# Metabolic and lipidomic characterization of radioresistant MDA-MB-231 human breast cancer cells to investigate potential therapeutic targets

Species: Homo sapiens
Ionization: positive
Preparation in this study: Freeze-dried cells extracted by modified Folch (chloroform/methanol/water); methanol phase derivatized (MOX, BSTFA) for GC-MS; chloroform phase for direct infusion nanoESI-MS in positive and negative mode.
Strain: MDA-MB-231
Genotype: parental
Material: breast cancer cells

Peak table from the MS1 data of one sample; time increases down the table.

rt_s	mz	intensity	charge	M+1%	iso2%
102	808.6	2.9e4	-	-	-
102	808.6	2.5e4	-	-	-
102	841.1	1.8e4	-	-	-
102	1086.0	1.7e4	-	-	-
102	607.2	1.7e4	-	-	-
102	804.8	2.9e4	1	61	-
102	592.8	2.6e4	-	-	-
102	1036.5	2.2e4	-	-	-
102	1041.0	2.3e4	-	-	-
102	735.5	2.2e4	-	-	-
102	561.2	2.2e4	-	-	-
102	834.1	2.2e4	-	-	-
102	1038.9	1.9e4	-	-	-
102	944.0	1.8e4	-	-	-
102	847.7	1.7e4	1	68	-
102	616.5	1.7e4	-	-	-
102	706.2	1.7e4	-	-	-
102	815.0	2.9e4	-	-	-
102	1037.2	2.4e4	-	-	-
102	823.1	2.3e4	-	-	-
102	775.1	2.0e4	-	-	-
102	522.3	1.8e4	-	-	-
102	747.1	1.7e4	-	-	-
103	578.2	3.5e4	-	-	-
103	1033.6	2.4e4	-	-	-
103	772.6	2.1e4	-	-	-
103	579.9	2.0e4	1	58	-
103	1008.3	2.0e4	-	-	-
103	794.5	1.9e4	-	-	-
103	1056.3	1.8e4	-	-	-
103	735.7	1.8e4	-	-	-
103	836.6	1.7e4	-	-	-
103	594.8	3.0e4	1	56	-
103	799.7	2.2e4	-	-	-
103	809.3	2.2e4	-	-	-
103	1042.5	2.1e4	-	-	-
103	813.7	2.1e4	-	-	-
103	684.1	1.9e4	-	-	-
103	910.4	1.8e4	1	71	-
103	672.0	1.7e4	-	-	-
103	585.1	2.9e4	-	-	-
103	593.9	2.4e4	-	-	-
103	734.0	2.4e4	-	-	-
103	730.9	2.2e4	-	-	-
103	773.9	2.2e4	-	-	-
103	642.2	2.0e4	-	-	-
103	575.8	1.8e4	-	-	-
103	613.3	1.8e4	-	-	-
103	508.6	2.3e4	-	-	-
103	1035.1	2.3e4	-	-	-
103	744.5	1.8e4	-	-	-
103	627.1	1.8e4	-	-	-
103	775.0	2.9e4	-	-	-
103	704.5	2.5e4	1	61	-
103	576.1	2.2e4	-	-	-
103	793.5	2.0e4	-	-	-
103	585.4	1.9e4	-	-	-
103	623.6	1.9e4	-	-	-
103	810.2	1.9e4	-	-	-
103	565.3	1.7e4	-	-	-
103	718.5	2.6e4	-	-	-
103	823.1	2.5e4	-	-	-
103	896.8	2.2e4	-	-	-
103	1055.9	1.9e4	-	-	-
103	957.8	1.8e4	-	-	-
103	772.9	1.7e4	-	-	-
103	598.0	1.7e4	-	-	-
103	685.1	1.7e4	-	-	-
103	608.3	2.4e4	-	-	-
103	799.0	2.4e4	-	-	-
103	834.7	2.4e4	1	52	-
103	537.1	1.7e4	-	-	-
103	828.0	1.6e4	-	-	-
103	564.2	3.2e4	-	-	-
103	810.6	3.0e4	-	-	-
103	706.5	2.2e4	-	-	-
103	774.8	2.1e4	-	-	-
103	721.3	2.0e4	-	-	-
103	719.8	1.8e4	-	-	-
103	1009.0	3.4e4	-	-	-
103	783.5	2.8e4	-	-	-
103	776.4	2.2e4	-	-	-
103	843.6	2.1e4	-	-	-
104	835.3	2.4e4	-	-	-
104	1034.8	2.3e4	1	98	-
104	1032.9	1.8e4	-	-	-
104	1071.6	1.7e4	-	-	-
104	773.1	1.7e4	-	-	-
104	721.4	2.3e4	-	-	-
104	504.6	2.1e4	-	-	-
104	828.4	1.7e4	-	-	-
104	576.3	2.8e4	-	-	-
104	831.7	2.3e4	-	-	-
104	748.4	2.2e4	-	-	-
104	768.8	2.5e4	-	-	-
104	986.1	2.2e4	-	-	-
104	1069.4	1.7e4	1	93	-
104	609.4	2.3e4	-	-	-
104	944.2	2.0e4	-	-	-
104	775.5	1.9e4	-	-	-
104	817.7	1.8e4	-	-	-
104	1032.4	1.8e4	-	-	-
104	1021.6	1.7e4	-	-	-
104	1060.5	1.7e4	-	-	-
104	1041.4	1.7e4	1	83	-
104	1055.0	1.6e4	-	-	-
104	759.9	3.0e4	-	-	-
104	1168.2	2.8e4	1	70	-
104	806.8	2.7e4	1	58	-
104	522.7	1.9e4	-	-	-
104	1019.6	1.8e4	-	-	-
104	762.4	3.0e4	-	-	-
104	789.9	2.9e4	-	-	-
104	595.9	2.2e4	-	-	-
104	703.6	2.8e4	-	-	-
104	794.5	2.6e4	-	-	-
104	610.6	2.5e4	-	-	-
104	814.6	2.3e4	-	-	-
104	721.2	2.1e4	-	-	-
104	831.4	2.1e4	-	-	-
104	707.6	1.7e4	-	-	-
105	762.8	2.6e4	-	-	-
105	1014.7	2.5e4	-	-	-
105	747.5	2.3e4	-	-	-
105	763.0	2.1e4	-	-	-
105	1014.7	2.0e4	-	-	-
105	800.2	3.4e4	-	-	-
105	822.6	3.0e4	-	-	-
105	895.8	2.9e4	-	-	-
105	809.6	2.6e4	-	-	-
105	1037.0	2.3e4	-	-	-
105	816.2	2.2e4	-	-	-
105	1059.3	2.2e4	-	-	-
105	1039.8	2.1e4	-	-	-
105	677.0	1.7e4	-	-	-
105	734.8	2.8e4	-	-	-
105	811.4	2.5e4	-	-	-
105	986.3	2.2e4	-	-	-
105	1033.8	2.2e4	-	-	-
105	894.3	1.8e4	-	-	-
105	537.4	1.7e4	-	-	-
105	1168.5	2.2e4	1	95	-
105	612.4	2.0e4	-	-	-
105	1040.5	1.8e4	-	-	-
105	836.8	1.8e4	-	-	-
105	592.6	1.8e4	-	-	-
105	825.8	1.7e4	-	-	-
105	578.7	3.4e4	-	-	-
105	833.4	2.0e4	-	-	-
105	537.2	1.7e4	-	-	-
105	808.2	1.7e4	-	-	-
105	586.3	1.7e4	-	-	-
105	610.2	2.9e4	-	-	-
105	608.8	2.7e4	-	-	-
105	720.9	2.2e4	-	-	-
105	815.1	2.0e4	-	-	-
105	834.4	2.0e4	-	-	-
105	533.2	1.8e4	-	-	-
105	625.3	1.8e4	-	-	-
105	624.5	1.7e4	-	-	-
105	706.5	2.8e4	-	-	-
105	562.5	2.7e4	-	-	-
105	783.5	2.7e4	-	-	-
105	820.8	2.6e4	1	69	-
105	522.5	1.9e4	-	-	-
105	735.5	1.7e4	-	-	-
105	671.2	1.7e4	1	68	-
105	616.1	1.6e4	-	-	-
105	592.9	2.7e4	-	-	-
105	796.4	2.5e4	-	-	-
105	1035.4	2.3e4	-	-	-
105	684.2	1.8e4	-	-	-
105	641.0	1.8e4	-	-	-
105	793.5	1.7e4	-	-	-
105	678.1	1.6e4	-	-	-
106	612.2	2.1e4	-	-	-
106	1037.8	1.9e4	-	-	-
106	792.2	1.8e4	-	-	-
106	600.5	1.7e4	-	-	-
106	746.6	3.3e4	-	-	-
106	799.5	2.2e4	-	-	-
106	561.1	1.8e4	-	-	-
106	1060.9	1.7e4	-	-	-
106	759.6	3.0e4	-	-	-
106	1044.1	2.8e4	-	-	-
106	895.4	2.8e4	-	-	-
106	896.1	2.5e4	-	-	-
106	1170.5	2.2e4	-	-	-
106	1015.1	2.0e4	-	-	-
106	824.5	1.8e4	-	-	-
106	595.7	1.7e4	-	-	-
106	617.7	1.8e4	-	-	-
106	676.2	1.8e4	-	-	-
106	1028.6	1.6e4	-	-	-
106	759.9	3.2e4	-	-	-
106	796.5	2.6e4	-	-	-
106	799.6	2.4e4	-	-	-
106	627.2	2.1e4	1	56	-
106	805.8	1.9e4	-	-	-
106	827.2	1.8e4	-	-	-
106	1055.5	1.8e4	-	-	-
106	615.2	1.7e4	-	-	-
106	985.4	2.9e4	-	-	-
106	792.4	1.9e4	1	75	-
106	818.1	2.7e4	-	-	-
106	774.8	2.5e4	-	-	-
106	1037.1	2.4e4	-	-	-
106	797.6	2.3e4	-	-	-
106	810.0	2.1e4	-	-	-
106	607.8	1.8e4	-	-	-
107	815.4	2.4e4	-	-	-
107	816.5	2.2e4	-	-	-
107	1034.3	2.2e4	1	99	-
107	612.9	2.0e4	-	-	-
107	611.5	2.0e4	-	-	-
107	1059.5	1.7e4	-	-	-
107	830.8	1.7e4	-	-	-
107	843.2	1.7e4	-	-	-
107	1071.2	1.7e4	1	82	-
107	718.5	2.6e4	-	-	-
107	810.6	2.5e4	-	-	-
107	812.5	2.1e4	-	-	-
107	987.1	2.0e4	-	-	-
107	747.7	1.9e4	-	-	-
107	769.4	1.8e4	-	-	-
107	693.0	1.8e4	-	-	-
107	671.1	1.8e4	-	-	-
107	585.5	1.7e4	-	-	-
107	732.1	2.5e4	-	-	-
107	1036.7	2.2e4	-	-	-
107	1168.3	2.1e4	1	90	-
107	719.9	1.8e4	-	-	-
107	1036.5	2.7e4	-	-	-
107	1036.1	2.6e4	-	-	-
107	1132.4	2.4e4	-	-	-
107	799.2	2.2e4	-	-	-
107	757.9	2.2e4	-	-	-
107	776.5	2.1e4	-	-	-
107	706.4	2.1e4	-	-	-
107	792.0	1.6e4	-	-	-
107	1082.4	2.4e4	-	-	-
107	704.6	2.4e4	1	66	-
107	1168.5	2.2e4	1	89	-
107	768.8	2.1e4	-	-	-
107	747.5	2.1e4	-	-	-
107	824.6	2.1e4	1	65	-
107	813.5	2.0e4	-	-	-
107	897.8	1.8e4	-	-	-
107	813.6	1.8e4	-	-	-
107	1058.9	1.7e4	-	-	-
107	687.7	1.6e4	-	-	-
107	748.4	1.8e4	-	-	-
107	677.2	1.7e4	-	-	-
107	692.4	2.1e4	-	-	-
107	809.5	1.9e4	-	-	-
107	776.8	1.8e4	-	-	-
107	782.1	1.7e4	-	-	-
107	686.4	1.7e4	-	-	-
108	532.2	3.6e4	-	-	-
108	684.2	2.9e4	-	-	-
108	1057.0	2.2e4	-	-	-
108	814.3	1.9e4	-	-	-
108	624.9	1.9e4	-	-	-
108	719.5	1.9e4	-	-	-
108	624.9	2.3e4	1	51	-
108	790.5	2.3e4	-	-	-
108	612.0	2.0e4	-	-	-
108	626.9	1.9e4	-	-	-
108	776.1	1.9e4	-	-	-
108	585.2	2.4e4	-	-	-
108	561.2	1.8e4	-	-	-
108	613.1	1.8e4	1	62	-
108	841.2	1.7e4	-	-	-
108	615.2	1.7e4	-	-	-
108	718.7	2.7e4	-	-	-
108	703.5	2.5e4	-	-	-
108	806.6	2.4e4	-	-	-
108	825.2	2.1e4	-	-	-
108	821.1	2.1e4	-	-	-
108	813.2	2.0e4	-	-	-
108	794.4	1.7e4	-	-	-
108	748.5	2.4e4	-	-	-
108	776.7	2.1e4	-	-	-
108	831.1	1.9e4	-	-	-
108	626.0	1.8e4	-	-	-
108	944.3	1.7e4	-	-	-
108	769.4	1.7e4	-	-	-
108	815.0	3.1e4	-	-	-
108	1038.9	2.9e4	-	-	-
108	688.1	1.9e4	-	-	-
108	537.3	1.8e4	-	-	-
108	533.3	1.7e4	-	-	-
108	610.9	2.9e4	-	-	-
108	832.9	2.9e4	-	-	-
108	816.5	2.7e4	-	-	-
108	810.4	2.6e4	-	-	-
108	806.6	2.1e4	-	-	-
108	1033.1	2.0e4	-	-	-
108	687.1	1.9e4	-	-	-
108	611.6	1.8e4	-	-	-
108	754.5	1.8e4	-	-	-
108	772.8	1.7e4	-	-	-
108	1085.0	1.6e4	-	-	-
108	746.4	3.5e4	1	46	-
108	762.3	3.4e4	-	-	-
108	562.6	2.9e4	-	-	-
108	579.5	2.3e4	-	-	-
108	1038.6	2.2e4	-	-	-
108	657.0	1.9e4	-	-	-
108	577.5	1.8e4	-	-	-
108	791.0	1.8e4	-	-	-
109	578.4	3.5e4	-	-	-
109	1034.7	2.6e4	-	-	-
109	685.1	2.2e4	1	71	-
109	897.1	2.0e4	-	-	-
109	744.6	1.8e4	-	-	-
109	565.4	1.6e4	-	-	-
109	1014.4	3.0e4	-	-	-
109	798.9	2.2e4	-	-	-
109	1169.6	1.9e4	-	-	-
109	796.7	1.9e4	-	-	-
109	1043.5	1.7e4	-	-	-
109	821.9	1.7e4	-	-	-
109	985.5	2.5e4	-	-	-
109	830.4	2.0e4	-	-	-
109	523.0	2.0e4	-	-	-
109	808.9	2.0e4	-	-	-
109	720.7	3.4e4	-	-	-
109	816.9	2.9e4	-	-	-
109	595.4	2.6e4	-	-	-
109	562.7	2.5e4	-	-	-
109	780.6	2.1e4	1	65	-
109	627.0	2.0e4	-	-	-
109	624.4	1.7e4	-	-	-
109	804.7	3.0e4	-	-	-
109	564.1	2.8e4	1	58	-
109	734.9	2.8e4	-	-	-
109	820.8	2.7e4	-	-	-
109	822.7	2.3e4	-	-	-
109	704.5	2.2e4	-	-	-
109	703.5	2.2e4	-	-	-
109	576.1	2.2e4	-	-	-
109	792.5	2.0e4	-	-	-
109	766.5	2.0e4	-	-	-
109	704.8	1.7e4	-	-	-
109	643.0	1.7e4	-	-	-
109	748.8	1.7e4	-	-	-
109	784.3	3.6e4	-	-	-
109	1036.3	3.1e4	-	-	-
109	594.1	2.8e4	-	-	-
109	811.4	2.6e4	-	-	-
109	821.1	2.1e4	-	-	-
109	894.7	1.8e4	-	-	-
109	1130.7	1.8e4	-	-	-
109	783.1	1.8e4	-	-	-
109	670.6	1.7e4	-	-	-
109	896.8	2.7e4	-	-	-
109	609.0	2.7e4	-	-	-
109	734.0	2.6e4	-	-	-
109	721.6	2.6e4	-	-	-
109	808.7	2.6e4	-	-	-
109	832.6	2.3e4	-	-	-
109	812.4	2.2e4	-	-	-
109	796.5	2.2e4	-	-	-
109	580.0	1.8e4	-	-	-
110	718.4	2.7e4	-	-	-
110	824.3	2.0e4	-	-	-
110	1031.1	1.8e4	-	-	-
110	808.5	2.6e4	-	-	-
110	608.5	2.5e4	-	-	-
110	576.6	2.3e4	-	-	-
110	719.3	2.2e4	-	-	-
110	595.9	2.0e4	-	-	-
110	806.1	1.8e4	-	-	-
110	943.9	1.7e4	-	-	-
110	585.2	2.5e4	-	-	-
110	768.3	2.0e4	-	-	-
110	896.2	1.9e4	-	-	-
110	1070.5	1.8e4	-	-	-
110	598.2	1.7e4	-	-	-
110	782.6	3.3e4	-	-	-
110	593.0	2.5e4	-	-	-
110	986.4	2.5e4	-	-	-
110	722.3	1.9e4	-	-	-
110	677.1	1.7e4	-	-	-
110	798.7	2.6e4	-	-	-
110	585.7	2.1e4	-	-	-
110	1037.4	2.1e4	-	-	-
110	793.6	1.7e4	-	-	-
110	608.8	2.7e4	-	-	-
110	1041.3	2.5e4	-	-	-
110	537.0	2.2e4	-	-	-
110	810.7	2.1e4	-	-	-
110	598.7	2.1e4	-	-	-
110	564.6	2.0e4	-	-	-
110	773.1	2.0e4	-	-	-
110	830.9	1.9e4	-	-	-
110	504.6	1.8e4	-	-	-
110	676.1	1.8e4	-	-	-
110	1014.7	2.4e4	1	51	-
